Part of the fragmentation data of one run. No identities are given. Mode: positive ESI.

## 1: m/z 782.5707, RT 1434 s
-----
243.094 / 43
364.913 / 54
450.900 / 38
541.496 / 23
560.320 / 46
595.783 / 26
602.554 / 37
622.394 / 32
654.310 / 90
667.887 / 52
696.487 / 38
735.991 / 88
738.145 / 34
739.283 / 26
743.826 / 77
763.831 / 100
764.360 / 75
765.452 / 33
-----

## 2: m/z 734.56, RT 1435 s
-----
354.087 / 41
372.336 / 32
443.097 / 33
443.830 / 97
468.507 / 30
518.132 / 16
553.151 / 23
555.227 / 26
573.751 / 23
602.009 / 36
646.381 / 37
654.250 / 26
676.066 / 33
690.347 / 18
691.266 / 50
702.220 / 27
716.284 / 100
717.058 / 88
-----

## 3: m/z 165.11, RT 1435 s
-----
82.915 / 23
106.971 / 4
108.949 / 10
120.904 / 5
123.090 / 20
124.047 / 70
137.028 / 18
147.027 / 22
147.974 / 100
-----

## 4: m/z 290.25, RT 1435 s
-----
93.070 / 5
94.975 / 10
106.979 / 6
109.001 / 4
120.940 / 29
135.042 / 36
175.134 / 17
177.032 / 100
202.899 / 5
231.039 / 4
244.114 / 8
247.110 / 4
258.283 / 4
261.184 / 4
262.177 / 5
263.233 / 7
272.168 / 35
273.247 / 6
-----

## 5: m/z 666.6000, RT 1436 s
-----
362.226 / 22
423.967 / 20
437.071 / 30
525.336 / 27
537.801 / 28
540.915 / 36
550.183 / 24
565.146 / 31
591.547 / 25
592.775 / 29
605.260 / 32
608.010 / 23
620.237 / 30
623.280 / 40
630.952 / 21
641.231 / 33
648.310 / 100
649.336 / 69
-----

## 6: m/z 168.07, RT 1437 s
-----
97.971 / 12
109.030 / 14
110.023 / 6
123.959 / 24
125.019 / 8
125.934 / 100
126.981 / 9
135.916 / 5
138.055 / 44
140.044 / 8
149.857 / 37
151.082 / 14
-----

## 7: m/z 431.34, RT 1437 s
-----
285.331 / 5
305.139 / 3
310.994 / 3
371.134 / 7
385.246 / 6
387.305 / 12
388.148 / 7
395.108 / 8
399.327 / 4
413.204 / 100
414.131 / 17
415.478 / 5
-----

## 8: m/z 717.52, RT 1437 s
-----
359.217 / 12
454.945 / 10
488.850 / 7
542.896 / 9
551.105 / 21
569.661 / 7
576.308 / 100
576.852 / 11
633.883 / 8
645.484 / 7
656.367 / 8
671.332 / 7
673.065 / 36
673.857 / 7
684.851 / 9
699.122 / 67
700.002 / 21
708.646 / 33
-----

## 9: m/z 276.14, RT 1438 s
-----
174.155 / 5
203.045 / 6
211.991 / 10
215.876 / 7
217.213 / 10
219.140 / 7
230.110 / 25
231.086 / 27
232.216 / 10
233.072 / 6
234.213 / 13
235.012 / 8
244.119 / 11
246.309 / 5
248.135 / 23
257.287 / 6
258.146 / 100
259.060 / 23
-----

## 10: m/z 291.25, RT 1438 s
-----
94.970 / 23
120.974 / 37
122.135 / 27
135.058 / 48
136.107 / 19
175.166 / 27
176.159 / 19
177.176 / 79
178.095 / 94
191.196 / 13
245.226 / 21
247.150 / 25
248.063 / 16
249.076 / 16
255.116 / 13
263.035 / 13
273.020 / 100
274.156 / 36
-----

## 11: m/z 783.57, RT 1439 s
-----
286.067 / 19
363.204 / 16
453.095 / 25
464.872 / 9
555.120 / 12
589.868 / 14
628.379 / 43
637.003 / 22
645.972 / 20
657.333 / 31
691.131 / 26
720.237 / 13
726.305 / 25
730.466 / 37
739.343 / 13
748.597 / 31
765.309 / 100
766.325 / 63
-----

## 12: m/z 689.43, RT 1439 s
-----
317.277 / 8
332.005 / 8
373.065 / 10
382.147 / 16
442.263 / 16
528.834 / 14
561.156 / 19
591.014 / 9
626.239 / 10
630.980 / 10
643.066 / 14
645.300 / 15
653.266 / 20
657.828 / 9
658.819 / 12
671.239 / 100
672.008 / 19
680.336 / 13
-----

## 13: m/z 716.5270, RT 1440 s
-----
304.328 / 6
543.426 / 7
574.408 / 3
575.418 / 100
590.910 / 4
597.077 / 5
631.254 / 5
645.334 / 4
661.078 / 4
664.487 / 6
671.908 / 3
698.406 / 12
699.260 / 14
707.238 / 6
-----

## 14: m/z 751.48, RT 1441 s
-----
474.104 / 2
483.368 / 1
507.352 / 4
551.399 / 15
566.938 / 4
575.280 / 1
588.449 / 2
605.958 / 4
634.044 / 3
634.586 / 1
641.325 / 2
663.450 / 5
671.414 / 2
691.231 / 2
720.305 / 2
723.533 / 2
733.076 / 8
751.489 / 100
-----

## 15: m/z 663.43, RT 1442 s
-----
375.149 / 8
437.242 / 7
441.232 / 8
463.257 / 100
499.155 / 6
503.211 / 7
550.808 / 7
582.011 / 12
600.106 / 10
617.397 / 9
619.314 / 9
626.992 / 18
627.566 / 11
636.368 / 6
645.065 / 30
646.066 / 7
653.690 / 24
655.016 / 6
-----

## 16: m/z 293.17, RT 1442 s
-----
193.095 / 5
207.148 / 7
215.048 / 8
219.156 / 35
220.184 / 33
231.141 / 4
233.171 / 7
234.198 / 5
237.153 / 8
247.083 / 10
249.151 / 9
256.179 / 4
257.214 / 6
265.049 / 6
266.168 / 5
274.224 / 11
275.105 / 100
276.126 / 17
-----

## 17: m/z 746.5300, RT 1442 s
-----
287.182 / 28
344.105 / 71
376.171 / 25
398.389 / 45
421.869 / 23
503.532 / 30
545.080 / 31
605.007 / 26
617.911 / 41
619.076 / 49
631.313 / 45
665.094 / 25
684.672 / 81
702.354 / 37
712.095 / 25
727.690 / 59
728.937 / 80
735.315 / 100
-----

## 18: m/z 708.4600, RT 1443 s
-----
224.282 / 26
414.361 / 30
421.873 / 22
462.227 / 13
505.117 / 17
507.427 / 55
508.437 / 100
535.168 / 29
582.575 / 11
602.998 / 14
610.453 / 49
627.247 / 29
661.707 / 11
662.390 / 31
663.164 / 33
672.008 / 56
690.178 / 80
690.932 / 14
-----

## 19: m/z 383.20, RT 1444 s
-----
266.995 / 24
281.068 / 11
327.061 / 100
339.280 / 3
365.116 / 13
-----

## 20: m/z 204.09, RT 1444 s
-----
125.922 / 67
138.118 / 13
144.014 / 6
162.129 / 9
163.153 / 4
168.004 / 46
176.076 / 6
186.017 / 100
187.011 / 6
189.125 / 9
-----

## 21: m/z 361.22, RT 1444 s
-----
185.029 / 13
259.003 / 100
343.008 / 13
344.271 / 4
-----

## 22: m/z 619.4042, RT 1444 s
-----
375.066 / 1
419.290 / 22
420.041 / 1
450.968 / 1
480.161 / 1
491.194 / 1
533.538 / 1
541.460 / 1
555.074 / 1
558.227 / 1
573.324 / 2
575.501 / 2
591.558 / 1
592.141 / 1
593.216 / 2
601.199 / 8
602.156 / 2
619.402 / 100
-----

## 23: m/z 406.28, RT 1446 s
-----
259.013 / 13
360.983 / 100
388.172 / 11
-----

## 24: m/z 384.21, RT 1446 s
-----
267.110 / 12
268.074 / 21
281.095 / 6
282.078 / 12
327.186 / 25
328.080 / 100
348.104 / 4
366.162 / 13
367.113 / 6
-----

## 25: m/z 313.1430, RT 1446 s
-----
90.927 / 29
126.155 / 3
148.912 / 58
171.037 / 3
183.184 / 4
196.876 / 4
203.012 / 4
205.035 / 100
253.200 / 12
254.060 / 4
256.970 / 6
267.101 / 9
268.189 / 4
271.245 / 14
272.103 / 5
285.260 / 6
295.097 / 70
296.154 / 16
-----

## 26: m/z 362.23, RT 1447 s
-----
184.902 / 7
186.018 / 7
258.960 / 66
259.996 / 100
286.220 / 3
286.766 / 8
287.724 / 17
318.194 / 3
344.163 / 14
345.104 / 3
-----

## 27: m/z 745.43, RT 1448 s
-----
281.185 / 4
328.224 / 8
383.274 / 83
384.312 / 100
385.249 / 48
631.127 / 4
701.399 / 4
709.129 / 6
717.384 / 5
727.011 / 19
728.035 / 10
745.419 / 37
-----

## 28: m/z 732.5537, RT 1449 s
-----
372.357 / 30
391.009 / 22
460.971 / 14
476.452 / 14
540.229 / 16
542.836 / 16
552.788 / 13
573.054 / 15
606.989 / 18
659.327 / 30
665.167 / 25
682.298 / 21
685.747 / 17
696.900 / 26
714.064 / 100
714.895 / 56
715.539 / 46
716.518 / 49
-----

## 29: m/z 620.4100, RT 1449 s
-----
259.916 / 13
317.991 / 14
376.262 / 24
390.151 / 13
419.145 / 100
420.251 / 49
423.089 / 15
481.046 / 13
528.824 / 23
530.514 / 21
532.577 / 13
552.903 / 11
561.259 / 15
562.433 / 14
575.016 / 24
576.137 / 17
602.112 / 49
603.049 / 19
-----

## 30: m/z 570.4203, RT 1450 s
-----
227.042 / 88
358.899 / 4
383.025 / 4
447.199 / 5
455.180 / 4
517.945 / 4
527.333 / 4
540.162 / 4
551.575 / 7
552.185 / 16
553.148 / 100
-----

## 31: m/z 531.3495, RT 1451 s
-----
293.066 / 4
294.808 / 4
331.144 / 100
332.327 / 9
371.016 / 3
403.368 / 11
426.297 / 4
471.297 / 5
486.262 / 10
487.406 / 4
495.058 / 5
513.204 / 25
514.214 / 10
-----

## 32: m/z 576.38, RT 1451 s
-----
375.247 / 100
376.204 / 17
530.068 / 6
558.187 / 13
559.043 / 27
-----

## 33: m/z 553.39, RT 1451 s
-----
177.054 / 4
227.076 / 100
270.886 / 8
367.116 / 5
467.197 / 7
474.191 / 3
480.898 / 5
493.953 / 4
510.747 / 3
517.176 / 9
534.668 / 4
535.211 / 13
536.209 / 11
-----

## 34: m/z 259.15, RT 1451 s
-----
177.025 / 10
184.959 / 85
199.175 / 12
199.978 / 31
203.033 / 13
213.077 / 8
214.135 / 16
214.938 / 14
216.055 / 16
217.071 / 11
217.970 / 14
227.031 / 10
229.095 / 20
230.219 / 11
231.077 / 24
240.119 / 20
241.046 / 100
242.131 / 22
-----

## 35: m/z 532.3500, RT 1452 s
-----
288.266 / 7
303.856 / 8
331.187 / 100
332.186 / 49
333.220 / 7
370.433 / 11
372.859 / 7
427.126 / 4
443.484 / 8
451.309 / 7
468.246 / 6
485.589 / 8
488.292 / 10
491.278 / 5
495.713 / 7
497.104 / 7
514.071 / 37
515.156 / 23
-----

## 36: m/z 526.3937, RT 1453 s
-----
227.131 / 73
245.111 / 4
345.390 / 3
362.023 / 4
411.222 / 5
455.108 / 7
508.119 / 16
509.147 / 100
-----

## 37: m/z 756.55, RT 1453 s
-----
339.077 / 71
401.310 / 47
461.164 / 74
472.087 / 48
637.352 / 92
640.078 / 36
640.699 / 41
676.252 / 74
677.760 / 96
681.288 / 40
684.132 / 66
690.381 / 60
696.447 / 50
697.500 / 36
710.116 / 42
720.242 / 48
738.155 / 100
747.199 / 40
-----

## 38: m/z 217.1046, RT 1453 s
-----
133.937 / 10
135.054 / 17
147.176 / 20
159.161 / 20
170.973 / 26
173.113 / 18
174.181 / 36
175.005 / 25
175.897 / 55
181.129 / 21
185.026 / 9
187.021 / 12
188.074 / 11
189.023 / 61
199.001 / 100
199.963 / 44
201.058 / 11
201.973 / 28
-----

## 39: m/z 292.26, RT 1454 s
-----
123.011 / 8
218.234 / 4
219.165 / 100
232.180 / 4
233.160 / 5
246.067 / 3
247.133 / 3
248.305 / 9
249.058 / 5
264.157 / 7
274.055 / 36
275.080 / 7
-----

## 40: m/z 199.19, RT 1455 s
-----
68.894 / 14
80.898 / 19
81.866 / 11
82.900 / 19
84.003 / 25
93.954 / 15
95.995 / 15
96.945 / 17
98.045 / 19
108.110 / 10
111.059 / 10
122.089 / 11
139.058 / 12
153.168 / 17
157.025 / 31
171.093 / 32
181.047 / 100
181.972 / 25
-----

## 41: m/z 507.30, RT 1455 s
-----
226.868 / 15
361.232 / 15
391.351 / 14
402.240 / 9
425.273 / 12
426.327 / 11
427.118 / 12
444.279 / 11
446.895 / 18
449.453 / 18
452.856 / 9
463.317 / 18
464.385 / 16
471.144 / 24
472.330 / 12
489.042 / 100
490.035 / 61
491.052 / 13
-----

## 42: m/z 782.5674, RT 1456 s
-----
358.253 / 27
426.734 / 29
433.185 / 41
513.072 / 31
617.219 / 23
639.186 / 100
650.063 / 24
663.741 / 24
664.581 / 39
676.237 / 21
683.448 / 34
691.335 / 30
691.958 / 19
697.251 / 52
703.042 / 32
746.411 / 20
763.990 / 42
764.520 / 40
-----

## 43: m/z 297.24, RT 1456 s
-----
183.034 / 4
211.257 / 3
215.018 / 4
226.221 / 3
237.046 / 11
238.147 / 3
239.127 / 12
251.002 / 5
252.144 / 4
254.161 / 4
255.142 / 6
261.220 / 8
269.163 / 10
279.158 / 100
280.073 / 10
281.047 / 3
-----

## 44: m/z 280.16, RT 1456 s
-----
149.013 / 30
150.038 / 25
204.886 / 40
205.848 / 100
221.199 / 4
223.146 / 9
234.242 / 12
236.188 / 6
238.218 / 4
239.232 / 3
248.209 / 8
252.081 / 9
261.138 / 3
262.086 / 41
263.087 / 21
265.080 / 3
-----

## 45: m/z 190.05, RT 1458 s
-----
107.966 / 4
120.112 / 4
134.099 / 5
145.095 / 4
148.155 / 6
148.941 / 100
162.052 / 10
171.988 / 16
173.043 / 9
-----

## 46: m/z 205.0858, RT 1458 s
-----
127.019 / 9
135.144 / 3
148.185 / 3
148.955 / 100
160.985 / 3
163.000 / 11
163.989 / 8
168.986 / 4
177.018 / 13
187.057 / 28
188.020 / 7
-----

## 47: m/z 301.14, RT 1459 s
-----
189.103 / 8
231.164 / 14
232.101 / 8
240.257 / 14
241.230 / 18
243.154 / 16
245.088 / 19
255.056 / 27
255.975 / 10
257.121 / 11
258.000 / 10
259.048 / 13
260.167 / 12
269.257 / 6
273.150 / 14
282.169 / 21
283.053 / 100
283.934 / 14
-----

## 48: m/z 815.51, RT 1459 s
-----
331.209 / 12
391.433 / 7
460.172 / 11
463.255 / 8
493.339 / 6
508.907 / 5
567.532 / 8
620.898 / 6
669.204 / 8
689.479 / 53
695.167 / 8
729.409 / 100
743.337 / 30
756.497 / 6
777.408 / 19
779.028 / 30
783.348 / 7
786.970 / 13
-----

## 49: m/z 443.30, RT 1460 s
-----
216.964 / 12
243.028 / 18
263.257 / 8
270.014 / 8
316.195 / 16
317.240 / 8
345.108 / 9
357.961 / 8
362.953 / 8
384.833 / 16
388.216 / 8
396.944 / 13
398.326 / 19
407.147 / 31
413.153 / 10
415.361 / 17
425.175 / 100
426.074 / 18
-----

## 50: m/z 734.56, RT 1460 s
-----
363.082 / 17
386.320 / 19
467.324 / 19
476.373 / 8
544.362 / 10
599.227 / 26
602.009 / 14
618.362 / 21
673.273 / 31
674.446 / 7
677.675 / 12
680.083 / 24
698.129 / 30
707.700 / 11
716.029 / 100
716.578 / 34
718.199 / 30
725.056 / 14
-----

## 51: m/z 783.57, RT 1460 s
-----
411.214 / 25
469.026 / 10
492.911 / 17
655.140 / 24
663.116 / 22
685.636 / 25
698.198 / 13
703.402 / 22
724.948 / 32
730.334 / 15
738.867 / 51
739.604 / 40
746.704 / 16
751.337 / 37
751.870 / 13
753.280 / 28
765.213 / 100
766.110 / 16
-----

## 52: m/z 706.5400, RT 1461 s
-----
388.253 / 24
398.069 / 18
400.996 / 18
407.889 / 20
425.169 / 20
450.256 / 31
482.658 / 18
499.236 / 29
528.964 / 47
547.321 / 30
577.923 / 20
589.076 / 22
614.077 / 18
626.280 / 28
640.331 / 49
655.407 / 29
670.839 / 25
688.027 / 100
-----

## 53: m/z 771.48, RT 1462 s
-----
286.981 / 3
321.288 / 5
329.079 / 3
331.334 / 5
346.901 / 4
427.100 / 7
507.219 / 17
523.286 / 15
551.305 / 3
627.392 / 4
643.508 / 3
645.465 / 3
651.440 / 4
685.438 / 32
710.886 / 3
711.395 / 6
754.323 / 3
771.490 / 100
-----

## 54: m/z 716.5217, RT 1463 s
-----
343.077 / 3
359.321 / 6
388.388 / 4
449.085 / 4
483.309 / 6
575.375 / 100
582.908 / 9
601.075 / 4
655.557 / 6
698.558 / 11
700.369 / 5
-----

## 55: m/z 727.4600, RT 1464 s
-----
315.330 / 8
414.158 / 7
419.203 / 20
463.233 / 10
555.041 / 12
576.970 / 6
601.274 / 7
629.228 / 7
630.298 / 10
641.429 / 100
659.067 / 6
665.698 / 7
667.238 / 7
681.345 / 25
683.198 / 15
696.587 / 12
708.915 / 8
709.430 / 41
-----

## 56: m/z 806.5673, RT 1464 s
-----
352.144 / 19
366.955 / 32
420.945 / 35
431.959 / 13
463.132 / 11
483.204 / 19
514.629 / 26
524.007 / 19
583.034 / 10
636.247 / 25
647.996 / 12
689.285 / 9
726.737 / 20
744.592 / 23
747.299 / 74
770.218 / 60
788.420 / 100
789.299 / 25
-----

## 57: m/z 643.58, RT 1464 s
-----
264.282 / 14
283.349 / 17
341.157 / 9
360.438 / 12
418.045 / 11
512.320 / 10
537.895 / 13
547.307 / 13
553.811 / 9
563.025 / 23
583.217 / 20
585.250 / 12
585.846 / 13
599.988 / 50
607.973 / 10
624.434 / 8
625.047 / 100
626.452 / 14
-----

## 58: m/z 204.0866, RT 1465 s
-----
125.900 / 76
137.984 / 13
144.014 / 7
162.007 / 9
163.124 / 5
167.898 / 50
176.016 / 8
185.971 / 100
186.983 / 8
189.151 / 8
-----

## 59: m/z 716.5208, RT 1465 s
-----
292.113 / 4
300.301 / 5
339.965 / 3
356.104 / 6
373.413 / 4
485.056 / 5
536.824 / 8
576.355 / 100
577.037 / 4
597.514 / 4
601.021 / 6
639.094 / 4
642.225 / 10
673.575 / 9
676.834 / 5
698.895 / 24
699.704 / 8
709.139 / 6
-----

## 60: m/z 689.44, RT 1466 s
-----
297.310 / 31
329.182 / 15
370.302 / 17
551.149 / 22
563.656 / 23
585.218 / 15
592.181 / 22
609.414 / 20
629.713 / 22
635.072 / 14
643.424 / 51
644.883 / 35
646.416 / 27
654.402 / 27
658.101 / 20
670.681 / 29
671.342 / 100
672.314 / 37
-----

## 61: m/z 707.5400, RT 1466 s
-----
339.230 / 44
363.212 / 32
455.263 / 36
547.063 / 37
549.393 / 36
582.216 / 28
588.417 / 50
592.236 / 100
627.556 / 55
648.093 / 41
661.991 / 35
662.640 / 22
671.104 / 64
671.868 / 58
688.771 / 59
689.316 / 73
690.184 / 70
690.761 / 27
-----

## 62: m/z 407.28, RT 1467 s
-----
165.063 / 5
190.985 / 8
219.084 / 20
221.064 / 65
237.096 / 10
247.221 / 6
265.033 / 100
279.113 / 8
285.170 / 7
303.254 / 7
305.225 / 7
307.074 / 6
334.354 / 6
347.236 / 5
361.165 / 57
363.275 / 9
371.201 / 15
389.184 / 58
-----

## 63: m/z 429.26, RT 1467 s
-----
222.890 / 7
228.147 / 8
263.108 / 11
287.939 / 10
289.201 / 7
325.149 / 7
341.069 / 9
357.254 / 7
361.113 / 7
367.107 / 8
369.431 / 11
383.057 / 10
385.074 / 9
386.245 / 19
387.099 / 10
393.102 / 19
410.967 / 100
412.100 / 38
-----

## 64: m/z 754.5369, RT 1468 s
-----
285.244 / 6
315.147 / 6
392.095 / 5
480.492 / 12
551.320 / 13
553.045 / 9
560.416 / 13
571.557 / 12
573.267 / 14
577.037 / 5
588.421 / 6
607.221 / 5
634.583 / 11
651.399 / 6
695.314 / 100
708.178 / 7
718.984 / 5
736.179 / 31
-----

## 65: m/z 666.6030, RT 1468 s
-----
292.045 / 17
359.325 / 12
429.339 / 16
541.260 / 15
547.320 / 30
566.932 / 13
595.973 / 19
602.463 / 15
606.182 / 12
607.176 / 33
608.225 / 24
620.142 / 20
625.449 / 15
629.576 / 34
639.479 / 25
642.410 / 17
648.071 / 100
649.251 / 54
-----

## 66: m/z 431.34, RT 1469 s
-----
368.141 / 5
371.327 / 11
373.159 / 4
384.999 / 7
387.068 / 9
395.204 / 6
403.282 / 3
404.048 / 4
413.207 / 100
414.198 / 19
-----

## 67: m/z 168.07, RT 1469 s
-----
97.976 / 6
108.075 / 3
109.043 / 13
112.036 / 4
123.918 / 14
125.065 / 6
125.925 / 100
126.844 / 13
138.015 / 35
139.959 / 19
150.017 / 40
150.983 / 18
168.073 / 76
-----

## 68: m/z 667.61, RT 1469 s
-----
313.171 / 39
322.895 / 39
381.206 / 46
441.398 / 33
443.102 / 76
455.200 / 30
489.555 / 56
541.190 / 31
553.165 / 31
586.445 / 50
588.597 / 44
620.900 / 41
622.222 / 61
623.372 / 49
624.361 / 80
648.573 / 68
649.128 / 73
650.061 / 100
-----

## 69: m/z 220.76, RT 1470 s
-----
111.106 / 9
137.074 / 9
139.086 / 9
160.175 / 9
161.978 / 11
163.106 / 14
174.032 / 10
175.105 / 17
175.880 / 12
177.068 / 41
177.938 / 32
178.996 / 24
192.115 / 17
193.113 / 26
202.124 / 71
203.026 / 100
204.148 / 53
205.160 / 10
-----

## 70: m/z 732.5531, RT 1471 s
-----
218.947 / 25
314.776 / 20
372.251 / 41
400.147 / 34
408.069 / 22
450.202 / 19
476.394 / 25
514.545 / 44
534.116 / 29
596.412 / 26
607.029 / 21
612.962 / 16
674.221 / 42
687.044 / 23
695.868 / 32
696.928 / 59
701.139 / 41
714.519 / 100
-----

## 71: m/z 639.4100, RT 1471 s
-----
271.124 / 19
273.244 / 15
304.217 / 26
349.218 / 14
375.220 / 19
461.430 / 19
463.285 / 64
463.831 / 18
513.380 / 29
523.889 / 16
553.259 / 99
558.200 / 20
578.004 / 31
593.138 / 14
594.856 / 14
616.891 / 30
621.301 / 100
623.938 / 19
-----

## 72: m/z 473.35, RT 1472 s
-----
393.170 / 5
413.248 / 100
414.208 / 6
427.357 / 8
428.238 / 6
429.130 / 9
430.037 / 12
430.738 / 9
431.301 / 81
432.074 / 8
437.140 / 7
446.714 / 9
453.935 / 7
454.961 / 45
455.463 / 13
456.255 / 35
463.943 / 4
473.350 / 18
-----

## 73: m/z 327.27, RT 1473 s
-----
118.884 / 4
201.127 / 4
213.064 / 4
249.292 / 6
263.061 / 5
267.132 / 3
268.079 / 10
269.207 / 5
273.273 / 4
280.972 / 11
282.026 / 6
283.238 / 13
285.276 / 6
291.224 / 5
298.992 / 6
300.337 / 3
309.205 / 100
310.229 / 14
-----

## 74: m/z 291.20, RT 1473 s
-----
161.089 / 16
190.821 / 6
204.077 / 12
204.979 / 21
206.993 / 8
229.283 / 6
231.233 / 11
232.007 / 7
235.155 / 9
245.188 / 18
247.130 / 9
248.243 / 10
249.209 / 16
263.197 / 18
273.124 / 100
274.092 / 27
276.193 / 8
291.197 / 42
-----

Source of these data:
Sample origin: Ircinia campana
Acquired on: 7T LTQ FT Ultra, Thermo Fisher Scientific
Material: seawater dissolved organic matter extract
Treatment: inhalant reef water
Method: reverse phase LC, positive ESI, FT-ICR
Setting: near-shore hard bottom reef
Study: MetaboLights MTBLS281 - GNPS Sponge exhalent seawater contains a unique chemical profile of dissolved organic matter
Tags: Coral reef sea water
